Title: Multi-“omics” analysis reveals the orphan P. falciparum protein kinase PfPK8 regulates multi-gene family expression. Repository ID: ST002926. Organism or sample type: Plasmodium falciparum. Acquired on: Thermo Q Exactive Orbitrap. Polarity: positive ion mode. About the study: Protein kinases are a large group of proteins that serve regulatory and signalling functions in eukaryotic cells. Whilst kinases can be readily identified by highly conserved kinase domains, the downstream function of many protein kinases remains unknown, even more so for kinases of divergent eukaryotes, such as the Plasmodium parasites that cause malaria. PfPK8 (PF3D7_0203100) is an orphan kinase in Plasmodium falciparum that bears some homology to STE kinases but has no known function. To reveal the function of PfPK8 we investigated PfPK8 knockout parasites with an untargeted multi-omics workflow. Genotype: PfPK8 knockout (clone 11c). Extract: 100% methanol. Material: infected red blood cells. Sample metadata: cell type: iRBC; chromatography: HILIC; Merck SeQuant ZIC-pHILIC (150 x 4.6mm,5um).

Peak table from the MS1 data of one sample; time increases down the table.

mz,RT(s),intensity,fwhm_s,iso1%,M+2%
681.099,272,1.4e6,8,-,-
628.581,272,1.1e6,6,-,-
698.039,272,1.1e6,8,-,-
122.096,272,6.7e5,19,-,-
654.516,273,1.1e6,9,-,-
689.334,273,1.1e6,12,-,-
690.881,273,1.1e6,4,-,-
663.319,273,9.3e5,12,-,-
644.590,273,8.0e5,8,-,-
719.701,273,7.7e5,8,-,-
610.288,273,7.5e5,7,-,-
715.950,273,7.4e5,6,-,-
764.528,273,6.8e5,7,-,-
654.714,273,6.8e5,10,-,-
609.986,273,6.5e5,14,-,-
676.094,274,1.2e6,8,-,-
631.623,274,1.2e6,6,-,-
763.480,274,9.1e5,8,-,-
685.132,275,1.4e6,11,-,-
705.333,275,1.0e6,4,-,-
646.856,275,7.0e5,6,-,-
428.373,275,6.9e5,15,-,-
426.358,275,3.8e5,8,-,-
706.944,276,6.8e5,7,-,-
231.123,276,2.7e5,7,-,-
653.913,277,9.2e5,7,-,-
652.230,277,4.1e5,11,-,-
171.149,277,3.3e5,14,-,-
197.152,277,2.4e5,13,-,-
695.327,278,1.3e6,8,-,-
640.224,278,1.2e6,5,-,-
279.159,278,7.1e5,10,-,-
624.213,278,6.3e5,8,-,-
698.239,279,7.3e5,14,-,-
87.287,279,7.0e5,4,-,-
698.439,280,1.1e6,8,-,-
645.610,280,1.0e6,8,-,-
654.414,282,1.5e6,6,-,-
654.111,282,1.4e6,6,-,-
189.112,282,1.3e6,8,-,-
636.702,282,1.1e6,7,-,-
619.093,282,1.0e6,8,-,-
705.331,282,9.7e5,6,-,-
86.952,282,9.3e5,15,-,-
171.101,282,8.1e5,7,-,-
215.175,282,7.5e5,5,-,-
248.149,282,7.4e5,9,-,-
124.087,282,6.5e5,8,-,-
666.420,282,2.9e5,7,-,-
161.096,282,2.0e5,9,-,-
508.375,282,1.4e6,14,-,-
478.328,282,7.0e5,8,-,-
722.560,282,6.2e5,10,-,-
146.980,282,2.3e5,4,-,-
520.340,283,1.4e6,15,27,-
632.101,283,1.4e6,5,-,-
652.322,283,1.3e6,6,-,-
731.603,283,1.0e6,8,-,-
494.359,283,8.2e5,9,-,-
518.323,283,7.5e5,7,-,-
280.263,283,4.2e5,16,-,-
228.195,283,3.9e5,11,-,-
179.106,283,2.9e5,23,-,-
85.842,283,1.9e5,12,-,-
651.523,284,1.4e6,9,-,-
86.066,284,9.4e5,19,-,-
640.405,284,8.7e5,11,-,-
764.526,284,8.4e5,9,-,-
822.601,284,8.3e5,4,-,-
510.391,284,7.6e5,11,-,-
701.559,284,7.6e5,11,-,-
705.446,284,6.8e5,9,-,-
577.517,284,3.6e5,5,-,-
693.735,285,1.1e6,6,-,-
641.106,285,8.3e5,6,-,-
610.187,285,8.1e5,11,-,-
234.133,285,7.5e5,7,-,-
538.145,285,6.0e5,12,-,-
631.847,285,5.8e5,8,-,-
216.159,285,5.4e5,5,-,-
215.128,285,4.0e5,9,-,-
680.333,286,1.0e6,5,-,-
628.125,286,1.0e6,7,-,-
480.310,286,8.3e5,12,-,-
641.630,286,7.4e5,11,-,-
454.293,286,6.8e5,9,-,-
623.495,286,6.6e5,7,-,-
645.609,287,1.0e6,9,-,-
217.107,287,8.4e5,7,-,-
468.343,287,7.8e5,4,-,-
481.348,287,7.3e5,12,-,-
482.325,287,6.9e5,9,-,-
494.325,287,5.6e5,7,-,-
649.911,288,1.4e6,6,-,-
640.496,288,1.2e6,14,-,-
452.313,288,1.1e6,9,-,-
356.254,288,1.1e6,5,-,-
469.340,288,1.0e6,7,-,-
705.583,288,1.0e6,32,-,-
628.306,288,8.8e5,7,-,-
631.899,288,7.3e5,3,-,-
393.223,289,1.3e6,7,-,-
412.304,289,8.0e5,5,-,-
143.070,289,4.7e5,5,-,-
782.496,289,4.4e5,13,-,-
765.377,289,4.2e5,5,-,-
86.728,289,2.3e5,11,-,-
485.332,290,1.5e6,6,-,-
359.218,290,1.3e6,3,-,-
256.639,290,1.3e6,7,-,-
410.239,290,1.3e6,6,-,-
500.271,290,1.2e6,7,-,-
396.224,290,1.2e6,6,-,-
231.170,290,8.1e5,13,-,-
157.086,290,7.3e5,9,-,-
239.138,290,6.8e5,6,-,-
760.359,290,6.7e5,9,-,-
706.595,290,5.0e5,9,-,-
230.139,290,4.5e5,4,-,-
299.712,291,1.5e6,7,-,-
549.749,291,1.3e6,6,-,-
442.266,291,1.2e6,5,-,-
265.644,291,9.0e5,5,-,-
169.085,291,8.1e5,11,-,-
190.395,291,4.0e5,78,-,-
722.560,292,8.6e5,9,-,-
348.256,292,4.4e5,6,-,-
89.842,293,7.8e5,14,-,-
462.851,293,7.7e5,10,-,-
232.154,293,7.6e5,7,-,-
100.075,294,1.1e6,15,-,-
198.076,294,3.2e5,6,-,-
197.152,294,3.1e5,8,-,-
785.648,295,6.4e5,29,-,-
419.213,295,4.0e5,11,-,-
800.615,296,1.1e6,8,-,-
378.348,296,8.4e5,7,-,-
447.714,297,7.7e5,10,-,-
228.179,297,6.5e5,25,-,-
733.614,297,5.1e5,15,-,-
184.067,297,4.2e5,29,-,-
462.349,298,1.3e6,11,-,-
608.524,298,1.2e6,54,-,-
797.588,298,6.8e5,17,-,-
86.178,298,4.8e5,13,-,-
350.317,298,3.7e5,16,-,-
214.090,298,3.3e5,8,-,-
611.544,299,1.4e6,63,-,-
171.113,299,9.2e5,16,-,-
128.070,299,1.5e6,38,-,-
614.564,299,1.3e6,9,-,-
414.234,299,1.1e6,18,-,-
342.308,299,9.1e5,6,-,-
750.593,299,7.8e5,11,-,-
752.560,299,4.7e5,12,-,-
633.528,299,4.3e5,17,-,-
759.501,299,4.2e5,5,-,-
190.107,299,3.3e5,18,-,-
249.185,300,1.5e6,18,-,-
767.543,300,1.3e6,39,-,-
86.952,300,1.1e6,21,-,-
247.166,300,1.1e6,18,-,-
429.373,300,8.4e5,25,-,-
260.168,300,6.9e5,16,-,-
632.201,300,5.6e5,8,-,-
684.553,300,3.1e5,9,-,-
603.534,301,7.7e5,6,-,-
87.846,301,4.8e5,7,-,-
104.070,301,2.7e5,9,-,-
788.769,302,8.1e5,15,-,-
812.678,302,3.5e5,10,-,-
627.576,302,3.1e5,8,-,-
86.066,303,1.1e6,6,-,-
795.574,303,1.1e6,15,-,-
87.287,303,8.5e5,11,-,-
708.544,303,8.0e5,25,-,-
642.596,303,8.0e5,20,-,-
171.149,303,2.8e5,8,-,-
734.638,304,4.1e5,10,-,-
229.155,304,3.1e5,10,-,-
584.525,305,1.0e6,20,54,-
85.842,305,3.5e5,24,-,-
701.557,306,3.2e5,15,-,-
146.980,306,2.6e5,16,-,-
838.627,307,1.2e6,43,-,-
658.539,307,1.1e6,16,-,-
690.505,307,1.1e6,16,-,-
89.842,307,7.7e5,10,-,-
605.549,307,7.3e5,15,-,-
353.266,307,6.8e5,6,-,-
759.644,307,4.3e5,5,-,-
312.326,307,3.0e5,9,-,-
339.345,308,1.4e6,36,-,-
632.525,308,1.2e6,21,-,-
750.593,308,8.0e5,9,-,-
87.287,308,7.9e5,7,-,-
722.560,308,7.1e5,11,-,-
609.527,308,6.9e5,20,-,-
376.367,308,3.4e5,8,-,-
89.954,308,3.0e5,69,-,-
130.050,309,6.5e5,7,-,-
87.846,309,6.4e5,4,-,-
692.521,309,6.2e5,6,-,-
217.107,309,3.9e5,7,-,-
285.298,309,3.7e5,9,-,-
146.081,310,8.8e5,5,-,-
816.642,310,7.4e5,12,-,-
298.311,310,6.8e5,21,-,-
280.263,310,6.5e5,12,-,-
197.152,310,2.9e5,10,-,-
257.267,310,2.7e5,6,-,-
90.178,310,2.0e5,7,-,-
166.050,311,8.9e5,8,-,-
86.066,312,9.5e5,12,-,-
245.149,312,9.0e5,11,-,-
86.728,312,2.2e5,15,-,-
349.767,313,7.2e5,8,-,-
761.440,314,1.4e6,21,-,-
777.616,314,1.0e6,6,-,-
87.287,314,6.9e5,7,-,-
761.736,314,1.4e6,36,-,-
100.075,314,1.1e6,21,-,-
688.586,314,7.2e5,16,-,-
349.265,315,1.0e6,14,-,-
392.288,315,8.1e5,13,-,-
348.772,316,1.1e6,14,-,-
787.665,316,9.6e5,12,-,-
624.557,316,6.5e5,17,-,-
812.540,316,4.6e5,7,-,-
755.539,316,3.3e5,6,-,-
662.570,317,1.3e6,56,-,-
344.201,317,2.7e5,13,-,-
760.807,318,5.7e5,8,-,-
605.548,319,6.0e5,7,-,-
87.846,319,6.0e5,10,-,-
788.463,321,9.5e5,10,-,-
764.528,321,6.2e5,13,-,-
816.706,321,5.4e5,8,-,-
184.067,321,3.3e5,22,-,-
279.159,321,3.3e5,19,-,-
659.542,321,3.1e5,11,-,-
678.507,321,2.8e5,13,-,-
179.106,321,2.3e5,10,-,-
87.176,322,1.5e6,31,-,-
86.952,322,8.9e5,14,-,-
87.287,322,8.0e5,4,-,-
89.842,322,7.3e5,20,-,-
803.634,322,3.2e5,5,-,-
735.504,322,3.1e5,8,-,-
86.066,323,9.2e5,7,-,-
816.641,323,4.0e5,8,-,-
759.644,323,3.8e5,21,-,-
663.573,324,7.0e5,5,-,-
239.237,324,5.9e5,7,-,-
350.317,324,5.3e5,12,-,-
812.540,324,4.2e5,7,-,-
729.526,324,2.7e5,8,-,-
648.629,324,2.5e5,6,-,-
692.522,325,6.9e5,8,-,-
758.713,325,6.5e5,13,-,-
750.592,325,3.9e5,5,-,-
151.096,325,2.7e5,7,-,-
760.357,326,6.1e5,7,-,-
734.638,326,3.9e5,11,-,-
190.107,326,2.0e5,7,-,-
756.624,327,3.6e5,8,-,-
522.355,327,3.3e5,15,-,-
793.560,327,3.0e5,13,-,-
101.071,328,2.3e5,9,-,-
822.600,329,6.6e5,15,-,-
238.115,330,1.5e6,39,-,-
86.952,330,8.5e5,14,-,-
760.403,332,1.4e6,26,-,-
735.640,332,3.4e5,15,-,-
333.291,332,2.7e5,7,-,-
169.086,332,1.9e5,7,-,-
586.540,333,5.4e5,12,-,-
197.152,333,2.3e5,45,-,-
87.847,334,6.4e5,8,-,-
355.368,334,3.0e5,7,-,-
701.557,334,2.3e5,7,-,-
92.957,334,2.0e5,12,-,-
87.511,335,1.4e6,17,-,-
738.507,335,1.0e6,28,-,-
777.615,335,7.7e5,6,-,-
633.529,335,6.2e5,20,-,-
339.290,336,1.3e6,34,-,-
722.559,336,9.4e5,10,-,-
86.066,336,8.6e5,5,-,-
729.526,336,7.2e5,6,-,-
268.191,336,7.2e5,15,-,-
760.810,336,6.9e5,7,-,-
786.445,336,6.6e5,7,-,-
279.159,336,6.2e5,7,-,-
381.297,336,2.6e5,5,-,-
193.476,336,2.3e5,7,-,-
86.178,337,3.4e5,27,-,-
798.600,338,8.7e5,8,-,-
223.096,338,5.1e5,19,-,-
812.542,338,3.9e5,8,-,-
685.548,338,2.9e5,10,-,-
627.577,338,2.3e5,18,-,-
86.066,340,8.0e5,6,-,-
89.842,340,6.0e5,9,-,-
219.134,340,5.2e5,7,-,-
522.355,340,4.9e5,11,-,-
480.345,340,4.9e5,7,-,-
353.266,340,3.0e5,29,-,-
752.559,340,7.1e5,9,-,-
750.592,340,6.0e5,19,-,-
214.090,340,2.5e5,25,-,-
648.628,340,2.2e5,9,-,-
792.631,341,5.9e5,5,-,-
793.560,341,2.2e5,4,-,-
87.847,342,5.8e5,6,-,-
675.543,342,4.9e5,7,-,-
762.518,342,2.9e5,6,-,-
758.425,342,2.7e5,10,-,-
760.760,343,1.2e6,9,-,-
797.588,343,5.6e5,8,-,-
678.506,343,2.6e5,7,-,-
816.642,344,6.3e5,19,-,-
166.050,344,5.3e5,8,-,-
280.263,345,5.8e5,12,-,-
179.106,345,2.9e5,16,-,-
812.677,345,2.8e5,19,-,-
86.952,346,7.4e5,9,-,-
86.066,346,7.3e5,5,-,-
882.604,346,6.3e5,17,-,-
739.511,346,4.8e5,18,-,-
815.629,346,4.6e5,33,-,-
466.329,346,4.5e5,12,-,-
161.096,346,2.7e5,7,-,-
184.067,346,2.7e5,12,-,-
312.326,346,2.4e5,9,-,-
298.310,347,5.3e5,6,-,-
104.070,347,5.0e5,13,-,-
118.086,348,1.4e6,66,-,-
475.222,348,3.2e5,21,-,-
598.540,349,5.1e5,53,-,-
144.138,349,2.6e5,17,-,-
87.063,349,2.6e5,21,-,-
340.260,350,5.5e5,15,-,-
383.331,350,2.8e5,22,-,-
401.341,351,4.9e5,11,-,-
86.952,352,6.3e5,16,-,-
247.166,352,2.4e5,15,-,-
87.176,353,9.8e5,9,-,-
734.638,353,3.1e5,34,-,-
350.316,353,2.6e5,12,-,-
90.066,355,2.5e5,28,-,-
215.139,355,1.0e6,34,-,-
626.571,355,9.0e5,26,-,-
760.397,355,7.8e5,7,-,-
260.149,355,7.1e5,33,-,-
343.161,355,6.9e5,17,-,-
822.600,355,5.2e5,21,-,-
759.643,355,3.1e5,14,-,-
708.544,356,4.8e5,9,-,-
609.526,356,2.1e5,12,-,-
234.133,356,1.7e5,8,-,-
664.585,357,5.8e5,9,-,-
104.070,358,5.0e5,8,-,-
801.617,358,2.3e5,14,-,-
172.169,358,1.7e5,7,-,-
219.134,359,4.1e5,18,-,-
356.351,359,1.8e5,20,-,-
577.517,360,8.0e5,13,-,-
722.558,360,4.2e5,13,-,-
880.590,360,2.3e5,9,-,-
85.842,360,1.4e5,16,-,-
87.176,361,1.0e6,11,-,-
627.575,361,5.4e5,6,-,-
87.846,361,5.0e5,7,-,-
330.336,361,4.8e5,4,-,-
285.298,361,4.1e5,9,-,-
87.287,361,4.1e5,4,-,-
832.585,361,4.1e5,11,-,-
1129.320,361,2.1e5,9,-,-
642.595,362,6.4e5,6,-,-
124.039,362,4.9e5,11,-,-
378.348,362,2.2e5,11,-,-
248.149,362,2.1e5,8,-,-
116.071,362,1.5e5,9,-,-
86.066,363,7.2e5,7,-,-
816.640,363,4.2e5,18,-,-
89.842,363,3.9e5,9,-,-
815.630,365,3.1e5,16,-,-
735.504,365,2.3e5,10,-,-
615.404,366,4.2e5,24,-,-
760.771,368,7.1e5,5,-,-
839.629,368,2.5e5,8,-,-
440.250,369,6.7e5,18,-,-
797.587,369,3.7e5,19,-,-
384.187,370,8.0e5,7,-,-
761.441,370,7.5e5,15,-,-
86.952,370,5.2e5,9,-,-
803.637,370,4.8e5,14,-,-
598.540,370,3.7e5,20,-,-
496.340,370,3.3e5,13,-,-
